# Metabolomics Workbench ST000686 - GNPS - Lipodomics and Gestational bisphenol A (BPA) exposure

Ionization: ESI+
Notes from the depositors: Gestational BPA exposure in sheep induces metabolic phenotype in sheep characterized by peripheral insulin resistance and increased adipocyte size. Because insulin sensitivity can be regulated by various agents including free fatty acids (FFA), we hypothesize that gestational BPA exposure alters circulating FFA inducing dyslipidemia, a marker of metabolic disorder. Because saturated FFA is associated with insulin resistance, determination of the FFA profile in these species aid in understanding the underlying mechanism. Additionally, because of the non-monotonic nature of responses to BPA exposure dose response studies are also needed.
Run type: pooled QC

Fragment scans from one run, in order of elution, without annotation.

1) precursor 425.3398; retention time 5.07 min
(57.0711 136); (83.0852 66)
(88.1101 164); (184.0728 98)
(309.2642 190); (338.0926 132)
(365.3498 482); (393.3780 357)
(425.3391 9999)

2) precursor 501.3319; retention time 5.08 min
(119.0919 915); (121.1010 922)
(219.1716 2593); (360.2610 1591)
(367.2869 4215); (445.3759 1769)
(452.3721 446); (453.3737 1784)
(457.3566 3585); (483.3794 9999)
(501.3356 9984)

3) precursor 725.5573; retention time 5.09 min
(184.0724 3427); (335.1248 157)
(335.2631 223); (542.4365 651)
(542.4891 300); (643.2944 765)
(665.3300 185); (666.4279 481)
(666.4857 713); (684.2321 281)
(707.5374 190); (708.5250 152)
(725.5604 9999)

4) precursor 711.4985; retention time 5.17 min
(59.0632 753); (125.0003 1163)
(184.0736 9999); (652.4610 901)
(711.4882 2328)

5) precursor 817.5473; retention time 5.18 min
(163.1101 1250); (184.0722 2979)
(219.1728 2654); (236.2361 952)
(237.2401 898); (264.2681 758)
(444.2129 1039); (493.4812 961)
(576.2703 2303); (632.3355 4185)
(638.4584 859); (688.3964 4997)
(697.5212 1154); (713.4950 882)
(744.4569 2698); (757.4716 842)
(757.5607 936); (817.5466 9999)

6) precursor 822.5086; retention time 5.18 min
(184.0711 3235); (386.1693 484)
(604.3306 879); (638.4841 508)
(639.4949 7027); (762.4828 556)
(763.4849 9790); (766.4480 1711)
(804.5540 5821); (819.8417 432)
(819.9528 720); (822.5022 9999)

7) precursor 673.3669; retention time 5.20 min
(133.0637 1566); (184.0725 9406)
(236.2356 2086); (497.2714 2270)
(560.0657 1606); (613.4041 2521)
(673.3599 9999)

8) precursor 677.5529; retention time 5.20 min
(184.0731 5024); (185.0762 1688)
(186.0777 738); (677.5527 9999)

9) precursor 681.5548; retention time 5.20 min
(468.4737 252); (474.4669 159)
(492.4791 159); (498.4859 1982)
(509.1842 142); (565.2477 184)
(621.3124 843); (622.4796 3413)
(681.5535 9999)

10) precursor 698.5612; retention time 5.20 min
(514.4611 1227); (515.4647 5983)
(638.4536 1111); (639.4579 9999)

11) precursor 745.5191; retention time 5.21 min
(184.0728 677); (713.4897 9999)
(745.5204 4155)

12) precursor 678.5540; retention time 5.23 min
(184.0730 3269); (185.0768 1227)
(186.0776 1355); (187.0798 197)
(678.5553 9999)

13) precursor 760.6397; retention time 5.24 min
(86.0974 892); (184.0728 3285)
(185.0757 158); (198.0887 294)
(219.1733 288); (577.4774 152)
(601.5233 132); (616.4050 161)
(641.5056 153); (689.5615 526)
(697.5278 492); (700.5375 248)
(742.5805 152); (760.6329 9999)

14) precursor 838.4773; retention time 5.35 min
(184.0733 536); (500.4859 102)
(540.4752 1126); (655.4913 134)
(655.5230 70); (664.4715 507)
(697.5192 62); (719.4615 89)
(723.5435 183); (724.5414 84)
(756.5474 59); (778.4903 201)
(778.5493 65); (779.4719 337)
(779.5201 141); (779.5928 60)
(820.5942 1338); (838.4811 9999)

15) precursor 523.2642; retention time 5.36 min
(107.0501 1380); (117.0684 260)
(131.0475 612); (131.0854 761)
(144.0558 543); (145.0644 275)
(159.0205 1174); (159.0800 5888)
(184.0732 288); (215.0846 1091)
(253.1227 627); (523.2606 9999)

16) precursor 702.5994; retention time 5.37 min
(184.0729 9999); (185.0758 3140)
(684.5543 522)

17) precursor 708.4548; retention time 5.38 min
(88.1126 1367); (184.0726 1800)
(185.0757 604); (495.4958 509)
(501.4830 534); (519.4982 406)
(524.4999 695); (525.5055 4695)
(621.3480 1205); (648.4942 904)
(649.4975 8847); (708.4512 9999)

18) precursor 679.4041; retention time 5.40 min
(59.0618 754); (184.0730 9999)
(185.0749 1436); (621.3511 485)
(679.4019 9076)

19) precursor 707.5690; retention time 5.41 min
(494.4890 271); (500.4808 216)
(518.4912 173); (524.5001 1741)
(648.4948 3122); (707.5683 9999)

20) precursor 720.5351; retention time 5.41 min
(184.0715 363); (280.2649 178)
(461.7910 227); (500.4840 1077)
(501.4855 201); (518.4919 954)
(519.5007 173); (524.5024 243)
(621.3575 123); (648.4935 121)
(654.4164 125); (680.4302 362)
(689.2793 120); (690.9987 674)
(691.4966 396); (718.2302 95)
(718.7115 95); (720.5338 9999)

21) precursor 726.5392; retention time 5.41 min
(146.9796 459); (184.0725 919)
(540.4749 401); (541.4791 1859)
(542.4825 2208); (543.4354 533)
(543.4853 5221); (666.4722 2387)
(667.4763 9999)

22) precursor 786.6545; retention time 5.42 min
(86.0965 1026); (184.0722 2689)
(185.0773 292); (186.0782 112)
(198.0886 213); (219.1752 149)
(350.1712 325); (568.3392 383)
(600.5023 131); (715.5741 439)
(723.5405 216); (724.5491 175)
(727.4339 123); (768.5839 2046)
(786.6480 9999)

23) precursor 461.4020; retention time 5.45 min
(131.0844 283); (137.0946 345)
(149.0975 326); (151.0735 271)
(165.0881 354); (177.0896 1451)
(187.1488 238); (233.1516 597)
(303.2283 303); (345.2834 366)
(373.3068 336); (383.3621 295)
(387.3618 274); (401.3790 701)
(403.3605 420); (411.3631 588)
(429.3716 3913); (461.3981 9999)

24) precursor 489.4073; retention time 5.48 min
(59.0624 2159); (193.0878 178)
(250.2550 101); (317.1045 256)
(429.0874 331); (429.3689 530)
(431.3542 1029); (471.3346 278)
(489.4031 9999)

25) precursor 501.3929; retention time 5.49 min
(326.3087 252); (375.3235 203)
(434.4020 218); (441.3347 147)
(453.3656 446); (483.3837 1134)
(483.4236 230); (501.3910 9999)

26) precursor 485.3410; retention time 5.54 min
(59.0613 1361); (59.0725 204)
(219.0565 1374); (450.4360 845)
(452.3242 282); (467.3522 3892)
(485.3408 9999)

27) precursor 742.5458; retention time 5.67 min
(184.0724 1434); (558.4891 152)
(559.4902 707); (682.4786 159)
(683.4816 1400); (742.5518 9999)

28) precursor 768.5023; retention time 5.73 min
(162.9548 294); (184.0727 1365)
(585.4309 140); (627.5320 265)
(709.4232 2138); (750.5444 122)
(768.4976 9999)

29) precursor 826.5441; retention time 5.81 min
(184.0728 1672); (621.4900 193)
(643.4718 1776); (767.4639 1733)
(808.5873 4170); (826.5411 9999)

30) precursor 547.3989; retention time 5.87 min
(102.9890 408); (120.9953 5878)
(167.1849 520); (169.1974 392)
(193.0159 2245); (211.0250 292)
(262.2525 489); (263.2561 652)
(264.2684 2697); (289.1832 2627)
(361.2010 1324); (379.2135 1860)
(530.3740 463); (547.4020 9999)
